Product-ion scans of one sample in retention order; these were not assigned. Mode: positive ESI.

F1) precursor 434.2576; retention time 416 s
strong (>30%): 237.110
medium (5-30%): 295.149 190.084 238.113 432.232 108.054 111.042 196.108 248.126 114.090 123.041 110.036 296.154 265.138 249.159 137.057 136.075 207.097

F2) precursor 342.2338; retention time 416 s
strong (>30%): 114.091 96.081
medium (5-30%): 115.095 212.128
weak (<5%): 55.054 230.045 340.215 194.117 200.093 126.091 324.216 95.085

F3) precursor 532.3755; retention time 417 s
strong (>30%): 89.060 133.086 147.102 532.369 103.075
medium (5-30%): 515.348 191.127 45.034 235.155 177.111 205.145 59.049 249.167 87.044 101.060 161.118 516.344 204.064

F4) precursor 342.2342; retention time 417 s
strong (>30%): 114.091 96.081
medium (5-30%): 212.127 115.095 55.054 194.119
weak (<5%): 200.092 95.085 69.070 230.046 324.219 126.091 230.139

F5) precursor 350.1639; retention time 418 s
strong (>30%): 151.076 95.049 123.081 95.085
medium (5-30%): 107.086 163.112 97.064 109.065 135.081 145.100 121.065 173.095 105.070 179.105 109.102 208.133 137.096 191.107

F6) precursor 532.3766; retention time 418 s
strong (>30%): 89.060 133.086 515.345 191.128
medium (5-30%): 45.034 147.100 177.111 532.369 103.076 235.156 249.165 90.063 59.049 516.347 205.150 101.061 87.044 114.091

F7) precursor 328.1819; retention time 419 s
strong (>30%): 96.081 114.091 282.169 212.128 240.123 310.164
medium (5-30%): 300.179 194.118 258.133 230.137 283.175 213.133 311.171 98.097 115.094 69.070 301.185 241.126

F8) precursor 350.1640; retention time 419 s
strong (>30%): 151.076 95.049 123.081 95.085
medium (5-30%): 105.071 163.112 208.136 109.065 107.085 191.106 145.101 135.080 226.143 161.097 91.054 152.078 168.102 109.100

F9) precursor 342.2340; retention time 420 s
strong (>30%): 114.092 96.080
medium (5-30%): 282.170 324.180 212.129 194.118 300.178 115.095 325.187 283.170 324.217
weak (<5%): 55.054 69.070 254.138 213.131 97.083 230.046

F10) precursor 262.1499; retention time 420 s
strong (>30%): 121.065 120.081 230.118 105.070 202.123 134.060 91.054 96.080
medium (5-30%): 103.054 158.097 184.114 260.145 86.096 188.143 79.055 97.065 129.070 233.167

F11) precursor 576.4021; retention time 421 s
strong (>30%): 89.060 133.086 576.399 147.102 103.075
medium (5-30%): 191.128 559.371 177.113 45.034 364.169 87.045 560.382 101.059 205.144 59.049 235.154 90.066 233.068

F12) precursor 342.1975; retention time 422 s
strong (>30%): 282.170 324.180 96.081 212.128 114.091
medium (5-30%): 194.117 325.184 254.140 283.174 300.181 272.151 213.132
weak (<5%): 97.084

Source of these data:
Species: Salinispora arenicola
Mass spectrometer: QToF Bruker Impact 2
Sample: strain: SH-78; material: culture extract; extract: ethyl acetate; setting: solid culture; time: 14 days; medium: A1 solid agar medium
Dataset: Salinispora Arenicola Culture Solide 14 jours Acetate
